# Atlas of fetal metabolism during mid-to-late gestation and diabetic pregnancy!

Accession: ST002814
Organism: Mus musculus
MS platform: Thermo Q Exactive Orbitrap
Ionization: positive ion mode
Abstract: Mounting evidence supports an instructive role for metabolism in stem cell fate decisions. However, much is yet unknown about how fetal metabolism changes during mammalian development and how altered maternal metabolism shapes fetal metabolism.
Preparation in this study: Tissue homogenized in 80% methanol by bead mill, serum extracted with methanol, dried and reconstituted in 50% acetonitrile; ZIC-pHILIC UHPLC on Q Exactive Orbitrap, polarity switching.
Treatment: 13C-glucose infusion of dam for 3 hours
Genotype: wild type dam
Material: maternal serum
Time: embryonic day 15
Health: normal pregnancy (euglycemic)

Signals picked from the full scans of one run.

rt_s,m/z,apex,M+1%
200,273.9536,3.1e4,-
200,261.1258,2.8e4,-
200,261.0280,2.5e4,-
200,226.1276,2.4e4,-
200,177.1115,2.4e4,-
203,258.1076,1.7e5,-
203,248.0691,1.6e5,-
203,151.0862,1.5e5,-
203,257.9798,1.1e5,-
203,156.0415,7.5e4,-
203,276.1948,7.2e4,-
203,231.0427,7.1e4,-
203,178.0528,7.0e4,-
203,251.0765,4.9e4,-
203,257.1124,4.7e4,-
203,113.0346,4.6e4,-
203,253.0245,4.0e4,-
203,283.2259,2.8e4,-
203,267.0964,2.7e4,-
203,189.1480,1.9e4,-
206,282.3997,8.7e4,-
206,144.9818,5.8e4,-
206,134.0430,3.6e4,-
206,134.0187,3.1e4,-
206,240.0706,2.4e4,-
206,191.0480,2.3e4,-
209,146.0808,1.2e5,-
209,256.1647,1.0e5,-
209,139.0498,8.3e4,-
209,212.0619,7.1e4,-
209,242.1127,6.8e4,-
209,250.1276,5.1e4,-
209,218.1017,3.6e4,-
209,217.0813,3.1e4,-
209,143.0811,2.2e4,-
209,193.1330,2.1e4,-
209,218.0529,1.8e4,-
209,143.0698,1.5e4,-
212,241.1538,1.3e5,-
212,271.0914,9.9e4,-
212,139.0420,8.4e4,-
212,213.0517,7.5e4,-
212,282.4073,6.6e4,-
212,90.0553,4.6e4,-
212,126.0660,4.0e4,-
212,342.2008,2.9e4,-
212,329.1415,2.8e4,-
212,162.0544,2.6e4,-
216,114.0542,1.1e5,-
216,136.0615,3.4e4,-
216,384.1784,3.0e4,-
216,401.2460,2.1e4,-
216,334.1579,1.9e4,-
219,176.0700,1.5e5,-
219,114.0337,1.2e5,-
219,171.0758,1.0e5,-
219,186.0754,6.3e4,-
219,190.0140,2.9e4,-
219,218.1737,2.5e4,-
219,393.3209,2.2e4,-
219,151.0418,2.0e4,-
219,415.2097,1.5e4,-
222,395.3365,1.8e5,22
222,328.1377,1.1e5,-
222,168.0319,8.3e4,-
222,176.0912,7.3e4,-
222,114.0616,6.8e4,-
222,114.0695,6.1e4,-
222,136.0478,5.6e4,-
222,221.1480,4.8e4,-
222,158.1695,4.2e4,-
222,115.0865,4.1e4,-
222,114.0498,3.5e4,-
222,230.1570,3.5e4,-
222,114.0593,3.4e4,-
222,171.1371,2.5e4,-
222,179.0908,2.5e4,-
222,152.0562,2.3e4,-
222,156.0650,2.2e4,-
222,242.1572,1.6e4,-
222,401.1005,1.4e4,-
225,166.1065,2.4e5,-
225,325.1526,1.4e5,-
225,115.0632,1.2e5,-
225,227.1242,1.1e5,-
225,158.1098,3.9e4,-
225,113.0597,3.7e4,-
225,259.0526,3.2e4,-
225,185.0578,2.0e4,-
225,115.0582,1.9e4,-
225,141.0211,1.6e4,-
225,235.1685,1.4e4,-
229,149.0804,1.3e5,-
229,114.0791,1.2e5,-
229,200.2366,1.2e5,-
229,114.0703,7.0e4,-
229,114.0629,6.6e4,-
229,125.0707,5.8e4,-
229,158.1239,4.5e4,-
229,215.1020,4.2e4,-
229,214.0501,3.9e4,-
229,401.0762,3.3e4,-
229,339.1396,2.8e4,-
229,174.0578,2.7e4,-
229,252.1433,2.3e4,-
229,371.1587,2.3e4,-
229,175.1073,2.2e4,-
229,332.1841,2.1e4,-
229,352.1965,2.0e4,-
229,211.9957,1.9e4,-
232,166.1088,2.6e5,12
232,229.1539,2.6e5,-
232,166.0301,2.3e5,11
232,166.1437,2.2e5,-
232,181.0522,2.0e5,11
232,103.0543,9.2e4,-
232,199.1560,6.0e4,-
232,237.0862,6.0e4,-
232,276.1798,5.9e4,-
232,120.0946,4.0e4,-
232,152.0372,3.1e4,-
232,114.0717,2.7e4,-
232,355.0919,2.3e4,-
232,213.1590,1.9e4,-
232,170.0919,1.9e4,-
232,333.1102,1.9e4,-
232,171.0993,1.7e4,-
232,548.2943,1.7e4,-
235,226.0814,3.2e5,10
235,166.0284,2.9e5,9
235,294.1535,2.8e5,23
235,166.0784,2.6e5,-
235,331.1637,2.5e5,23
235,166.0800,2.4e5,-
235,447.3565,2.1e5,32
235,188.0674,1.6e5,-
235,167.0830,1.2e5,-
235,168.0898,1.1e5,-
235,114.0979,9.5e4,-
235,143.1175,9.3e4,-
235,149.0593,9.1e4,-
235,212.0860,8.4e4,-
235,148.1328,8.3e4,-
235,166.0567,8.1e4,-
235,544.1728,8.0e4,-
235,120.0656,7.3e4,-
235,131.0489,6.3e4,-
235,158.0642,5.6e4,-
235,346.1305,5.6e4,-
235,166.0971,5.2e4,-
235,300.1734,5.1e4,-
235,419.2042,5.1e4,-
235,166.0676,4.8e4,-
235,158.1104,4.7e4,-
235,445.3409,3.9e4,-
235,120.1151,2.8e4,-
235,413.1221,2.7e4,-
235,652.3734,2.7e4,-
235,91.0539,2.7e4,-
235,282.4002,2.5e4,-
235,77.0383,2.4e4,-
235,314.1584,2.4e4,-
235,107.0491,2.4e4,-
235,182.1020,1.7e4,-
238,166.0616,3.2e5,-
238,166.1411,2.6e5,-
238,114.0551,2.6e5,-
238,298.1134,2.2e5,13
238,166.0931,1.9e5,-
238,404.2164,1.4e5,29
238,114.0523,1.0e5,-
238,166.1150,9.7e4,-
238,214.1373,9.7e4,-
238,137.0452,9.3e4,-
238,114.0335,9.2e4,-
238,210.0496,8.8e4,-
238,166.0952,8.7e4,-
238,138.0545,6.3e4,-
238,118.0651,6.1e4,-
238,158.0948,6.0e4,-
238,336.1905,4.7e4,-
238,215.0936,3.9e4,-
238,200.0914,3.3e4,-
238,478.1447,3.0e4,-
238,212.0747,3.0e4,-
238,212.1085,2.5e4,-
238,269.1486,2.4e4,-
238,100.1121,2.4e4,-
238,168.0684,2.1e4,-
238,196.1173,1.7e4,-
238,198.1119,1.7e4,-
241,162.0756,2.4e5,9
241,166.0916,1.2e5,-
241,166.1112,1.1e5,-
241,301.1381,5.8e4,-
241,302.1584,5.0e4,-
241,244.0626,3.8e4,-
241,472.1799,3.6e4,-
241,101.0598,3.5e4,-
241,245.0761,3.4e4,-
241,526.2168,3.4e4,-
241,341.0957,3.3e4,-
241,165.1130,3.2e4,-
241,344.1057,3.0e4,-
241,360.0673,2.8e4,-
241,324.1275,2.7e4,-
241,158.1227,2.5e4,-
241,184.1173,2.3e4,-
241,207.1123,2.3e4,-
241,158.1404,2.3e4,-
241,150.0758,1.6e4,-
245,338.0855,1.2e5,-
245,212.1274,1.2e5,-
245,119.0702,1.0e5,-
245,166.1010,7.9e4,-
245,166.0763,7.3e4,-
245,252.0527,7.2e4,-
245,252.1240,7.1e4,-
245,258.0800,5.7e4,-
245,339.0889,5.4e4,-
245,227.1381,4.7e4,-
245,382.1986,3.5e4,-
245,269.0735,3.4e4,-
245,183.0679,3.1e4,-
248,262.1639,1.9e5,19
248,254.1395,9.7e4,-
248,212.1050,6.8e4,-
248,208.0981,5.7e4,-
248,178.0856,5.4e4,-
248,159.0622,3.6e4,-
248,200.1274,3.5e4,-
248,781.2526,2.9e4,-
248,195.0874,2.8e4,-
248,141.1130,1.8e4,-
248,90.0916,1.6e4,-
251,132.0825,1.7e5,-
251,144.0549,1.6e5,-
251,212.0124,8.5e4,-
251,137.0023,7.1e4,-
251,212.1037,5.6e4,-
251,210.1137,4.3e4,-
251,114.0806,3.5e4,-
251,361.1378,2.7e4,-
251,227.1018,2.1e4,-
251,196.0798,2.1e4,-
254,240.1082,3.2e5,-
254,144.0835,1.9e5,9
254,144.1195,1.9e5,-
254,144.1470,1.8e5,-
254,138.0426,1.0e5,-
254,212.1749,9.5e4,-
254,212.0839,8.8e4,-
254,268.1744,7.3e4,-
254,145.0988,7.1e4,-
254,175.0707,6.0e4,-
254,144.1142,6.0e4,-
254,164.0371,5.2e4,-
254,129.1021,3.8e4,-
254,297.1797,3.7e4,-
254,255.1335,3.3e4,-
254,144.0927,3.2e4,-
254,330.0585,3.0e4,-
254,154.0719,3.0e4,-
254,438.1950,2.7e4,-
254,476.2584,2.6e4,-
254,271.1389,2.2e4,-
254,244.1171,2.0e4,-
254,316.1603,1.9e4,-
257,343.1883,3.2e5,17
257,326.1796,1.4e5,-
257,132.0802,1.4e5,-
257,132.1126,1.1e5,-
257,212.0630,9.4e4,-
257,232.1282,8.7e4,-
257,219.1693,8.4e4,-
257,148.0963,8.2e4,-
257,212.1306,7.6e4,-
257,137.0286,6.6e4,-
257,144.0770,6.4e4,-
257,137.0642,6.3e4,-
257,470.2382,6.1e4,-
257,144.1250,5.1e4,-
257,312.1456,4.6e4,-
257,158.0962,3.9e4,-
257,144.1115,3.6e4,-
257,340.0923,3.5e4,-
257,269.1362,3.1e4,-
257,350.1431,2.8e4,-
257,492.2321,2.6e4,-
257,263.1596,1.8e4,-
260,204.1518,3.0e5,-
260,370.2322,2.0e5,22
260,133.0989,1.8e5,-
260,413.3721,1.6e5,25
260,221.0913,1.3e5,-
260,145.0491,6.9e4,-
260,307.1500,6.4e4,-
260,430.1527,5.2e4,-
260,210.0785,4.7e4,-
260,476.2040,4.2e4,-
260,228.1223,4.2e4,-
260,133.1456,4.0e4,-
260,273.0832,4.0e4,-
260,528.2436,3.5e4,-
260,101.0711,3.5e4,-
260,320.0443,3.4e4,-
260,114.0348,3.0e4,-
260,325.1419,2.1e4,-
263,342.3100,3.3e5,22
263,231.0732,1.9e5,-
263,175.0011,1.7e5,-
263,204.1609,1.1e5,-
263,364.1350,1.1e5,-
263,85.0280,1.1e5,-
263,192.0646,1.1e5,-
263,204.1037,1.1e5,-
263,321.0406,9.9e4,-
263,345.1291,9.9e4,-
263,144.1062,8.3e4,-
263,258.0938,7.9e4,-
263,200.1754,7.0e4,-
263,168.0762,6.3e4,-
263,420.1783,5.7e4,-
263,508.1296,3.9e4,-
263,136.0753,3.9e4,-
263,340.2946,3.7e4,-
263,411.1454,3.3e4,-
263,353.1051,2.8e4,-
263,444.2685,2.5e4,-
263,140.0701,2.4e4,-
263,284.1117,1.7e4,-
267,119.0892,1.3e5,-
267,250.1037,1.0e5,-
267,132.1226,9.9e4,-
267,121.0360,9.6e4,-
267,295.0651,9.1e4,-
267,132.0908,7.3e4,-
267,445.1629,4.4e4,-
267,455.1862,4.3e4,-
267,176.0653,3.5e4,-
267,610.1046,3.4e4,-
267,161.0915,3.3e4,-
267,532.1274,3.1e4,-
267,154.0438,2.9e4,-
267,117.1387,2.6e4,-
270,204.1305,2.3e5,-
270,204.0423,2.2e5,14
270,205.1202,1.5e5,-
270,102.0663,1.5e5,-
270,121.0576,1.3e5,-
270,132.0947,1.1e5,-
270,341.1553,7.7e4,-
270,121.0673,6.5e4,-
270,267.1329,6.4e4,-
270,121.0657,4.5e4,-
270,162.0544,2.1e4,-
273,122.0689,1.5e5,-
273,204.1095,1.5e5,-
273,233.0415,4.5e4,-
273,241.0786,3.5e4,-
273,77.0795,2.7e4,-
276,121.0863,1.3e5,-
276,186.1119,1.1e5,-
276,85.0280,9.9e4,-
276,231.1442,7.3e4,-
276,514.3103,6.3e4,-
276,219.0966,6.0e4,-
276,164.0913,5.9e4,-
276,209.0679,5.0e4,-
276,201.1955,4.1e4,-
276,176.1388,3.8e4,-
276,241.1114,3.4e4,-
276,152.0702,3.4e4,-
276,127.1229,3.3e4,-
276,232.0767,2.0e4,-
279,132.0974,2.6e5,-
279,133.0311,2.2e5,-
279,118.0803,2.2e5,-
279,118.0679,2.0e5,-
279,280.1380,1.3e5,18
279,121.0375,9.7e4,-
279,312.1098,6.8e4,-
279,319.0532,4.5e4,-
279,321.2007,4.1e4,-
279,107.9668,3.4e4,-
279,262.1276,3.1e4,-
279,413.1395,2.9e4,-
279,197.0528,2.4e4,-
282,118.0773,2.3e5,-
282,747.2686,2.1e5,59
282,235.1642,1.5e5,-
282,132.1083,1.0e5,-
282,87.1001,8.8e4,-
282,121.0561,8.6e4,-
282,102.0551,3.7e4,-
282,733.2519,2.8e4,-
282,266.1234,2.5e4,-
282,133.0648,2.4e4,-
282,213.1591,1.9e4,-
285,320.1803,3.1e5,35
